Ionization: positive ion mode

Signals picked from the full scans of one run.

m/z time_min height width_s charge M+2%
528.408 16.21 2.6e1 7 - -
632.397 16.21 2.4e1 6 - -
207.159 16.21 2.3e1 8 - -
366.248 16.22 3.2e1 8 - -
695.377 16.23 8.6e1 4 1 -
780.549 16.23 5.2e1 7 1 -
142.096 16.23 4.2e1 22 - -
417.329 16.23 3.2e1 3 - -
754.520 16.24 5.5e1 5 - -
592.404 16.24 3.0e1 4 - -
755.504 16.24 3.4e1 3 - -
513.374 16.24 2.6e1 6 - -
426.375 16.25 2.8e1 5 - -
491.360 16.25 2.4e1 5 - -
493.839 16.26 3.2e1 4 2 -
964.716 16.26 2.5e1 4 1 -
920.693 16.27 2.6e1 7 - -
715.184 16.28 5.0e1 3 - -
743.255 16.28 2.4e1 6 - -
1344.823 16.28 2.3e1 3 - -
257.127 16.29 7.8e1 4 1 -
581.236 16.29 6.8e1 6 - -
1279.554 16.29 6.7e1 4 1 38
389.130 16.29 6.7e1 8 1 -
661.264 16.29 5.6e1 5 - -
1319.486 16.29 3.8e1 4 - -
920.671 16.29 3.0e1 6 - -
1322.459 16.29 2.3e1 5 - -
688.275 16.30 8.8e1 5 - -
717.276 16.30 8.6e1 5 - -
659.281 16.30 8.5e1 7 1 -
707.287 16.30 7.9e1 5 1 -
693.261 16.30 7.4e1 4 - -
710.286 16.30 7.3e1 5 - -
723.281 16.30 6.3e1 7 - -
1277.543 16.30 4.4e1 6 1 -
727.261 16.30 3.7e1 3 - -
733.272 16.30 3.7e1 7 - -
506.192 16.30 3.2e1 3 - -
746.285 16.30 2.9e1 4 - -
1307.552 16.30 2.7e1 4 - -
1295.555 16.30 2.6e1 5 1 -
643.282 16.30 9.0e1 5 - -
662.289 16.30 8.5e1 6 - -
728.285 16.30 8.2e1 6 - -
711.270 16.30 7.8e1 6 - -
699.276 16.30 7.6e1 7 - -
666.309 16.30 7.3e1 5 - -
626.276 16.30 6.9e1 3 - -
1259.565 16.30 6.4e1 5 - -
1251.530 16.30 6.1e1 4 1 -
729.277 16.30 6.0e1 5 - -
627.282 16.30 5.5e1 8 - -
273.122 16.30 4.1e1 4 - -
320.137 16.30 3.8e1 5 - -
1244.547 16.30 3.0e1 4 - -
1261.551 16.31 1.1e2 5 1 -
680.305 16.31 9.5e1 5 - -
684.270 16.31 9.2e1 6 - -
664.310 16.31 9.2e1 5 - -
721.267 16.31 7.5e1 6 1 -
677.262 16.31 7.2e1 6 - -
670.268 16.31 6.3e1 7 - -
1227.551 16.31 5.9e1 6 1 -
744.276 16.31 4.5e1 5 - -
735.277 16.31 4.3e1 6 - -
273.125 16.31 4.0e1 5 - -
881.613 16.31 3.8e1 4 1 -
303.130 16.31 3.1e1 5 - -
328.638 16.31 2.7e1 4 - -
522.209 16.31 2.3e1 4 - -
649.304 16.32 6.0e1 4 - -
741.279 16.32 5.5e1 4 1 -
740.284 16.32 5.2e1 5 - -
718.279 16.32 4.7e1 6 - -
319.632 16.32 2.9e1 3 - -
612.424 16.33 6.9e1 5 - -
615.424 16.33 3.4e1 7 - -
612.980 16.34 4.7e1 4 - -
737.262 16.34 3.4e1 9 - -
257.122 16.35 7.2e1 2 - -
669.261 16.35 7.2e1 3 - -
876.654 16.35 6.1e1 6 1 -
557.415 16.35 7.1e1 3 - -
650.277 16.35 3.8e1 3 - -
832.635 16.36 8.8e1 6 1 -
1017.449 16.36 4.8e1 4 1 -
736.499 16.36 4.1e1 4 - -
781.553 16.36 2.7e1 4 - -
894.503 16.37 3.8e1 5 - -
729.491 16.37 3.4e1 3 - -
837.579 16.37 3.2e1 8 1 -
905.483 16.38 9.6e1 6 - -
307.223 16.38 9.4e1 4 - -
567.439 16.38 9.1e1 5 1 -
501.352 16.38 8.7e1 3 - -
854.470 16.38 6.1e1 4 1 -
861.497 16.38 5.6e1 5 - -
409.375 16.38 3.5e1 7 - -
899.444 16.38 3.0e1 5 - -
574.397 16.38 2.6e1 6 - -
825.428 16.39 8.2e1 5 1 -
820.465 16.39 8.2e1 6 1 -
461.323 16.39 6.7e1 6 - -
859.426 16.39 5.1e1 4 - -
934.541 16.39 5.0e1 5 - -
881.432 16.39 3.4e1 5 - -
882.455 16.39 3.2e1 3 - -
922.475 16.39 3.1e1 4 - -
479.329 16.39 2.6e1 5 - -
412.338 16.39 2.6e1 9 - -
788.607 16.41 9.1e1 5 - -
793.559 16.41 4.5e1 6 - -
866.458 16.41 3.7e1 4 - -
754.515 16.41 3.7e1 11 - -
749.538 16.42 4.4e1 6 - -
718.562 16.42 4.1e1 8 - -
756.548 16.42 3.3e1 5 - -
229.138 16.42 2.9e1 5 - -
282.276 16.42 2.3e1 4 - -
744.579 16.43 9.1e1 6 1 -
738.539 16.43 6.9e1 11 - -
105.955 16.43 2.6e1 49 - -
182.188 16.43 2.5e1 9 - -
295.260 16.45 7.2e1 5 - -
263.236 16.45 4.2e1 2 - -
170.095 16.45 2.6e1 9 - -
700.553 16.47 9.7e1 7 1 -
106.906 16.47 9.2e1 37 - -
188.958 16.47 4.4e1 13 - -
190.958 16.47 3.5e1 7 - -
638.268 16.47 2.8e1 3 - -
808.557 16.48 4.6e1 4 - -
705.509 16.49 4.5e1 5 - -
656.525 16.51 1.0e2 5 1 -
579.259 16.51 4.4e1 4 1 -
447.305 16.52 2.4e1 6 - -
177.052 16.53 3.5e1 24 - -
102.074 16.54 7.4e1 29 - -
612.501 16.55 8.8e1 5 - -
583.428 16.56 3.8e1 6 - -
108.906 16.57 9.4e1 37 - -
762.514 16.57 4.8e1 4 1 42
181.121 16.57 3.1e1 7 - -
767.462 16.57 2.8e1 6 1 -
171.146 16.57 2.4e1 18 - -
568.471 16.57 6.4e1 6 1 -
653.284 16.57 2.6e1 4 - -
445.312 16.58 7.2e1 7 - -
524.452 16.58 4.6e1 6 - -
621.268 16.58 3.4e1 11 - -
717.571 16.58 3.0e1 5 - -
367.220 16.58 2.8e1 4 - -
622.267 16.58 2.4e1 5 - -
435.139 16.59 6.7e1 7 - -
437.143 16.59 6.3e1 7 - -
529.410 16.59 2.8e1 5 - -
435.148 16.60 5.9e1 6 - -
347.239 16.60 3.8e1 7 1 -
146.980 16.60 3.3e1 15 - -
529.391 16.60 3.0e1 5 - -
346.243 16.61 8.6e1 6 - -
485.385 16.61 4.8e1 3 - -
480.415 16.61 3.0e1 5 - -
170.092 16.61 2.8e1 3 - -
441.361 16.63 2.9e1 2 - -
167.033 16.65 9.6e1 6 - -
571.429 16.65 8.9e1 5 - -
755.466 16.65 5.2e1 4 - -
771.436 16.66 2.8e1 3 - -
394.284 16.67 2.4e1 3 - -
700.571 16.68 4.9e1 7 - -
259.188 16.69 7.9e1 5 - -
700.561 16.69 4.6e1 5 - -
129.053 16.70 6.3e1 5 - -
111.043 16.70 3.7e1 5 - -
147.065 16.70 2.9e1 4 - -
190.957 16.71 4.2e1 12 - -
188.956 16.72 3.3e1 4 - -
182.189 16.74 3.3e1 24 - -
609.285 16.78 3.6e1 4 - -
758.219 16.80 2.6e1 14 - -
345.239 16.81 4.9e1 6 - -
392.284 16.82 6.1e1 8 - -
177.056 16.82 2.7e1 3 - -
146.982 16.82 2.4e1 4 - -
440.350 16.82 2.4e1 6 - -
190.956 16.83 4.2e1 5 - -
102.076 16.85 8.1e1 12 1 -
445.366 16.85 3.2e1 7 - -
236.961 16.86 2.3e1 7 - -
743.462 16.87 5.5e1 3 - -
146.978 16.87 2.7e1 5 - -
559.432 16.88 9.5e1 4 - -
759.445 16.89 5.0e1 3 - -
744.484 16.89 2.6e1 3 - -
610.182 16.91 5.2e1 3 - -
188.957 16.91 4.1e1 15 - -
760.439 16.93 7.5e1 3 1 -
743.433 16.93 7.3e1 5 - -
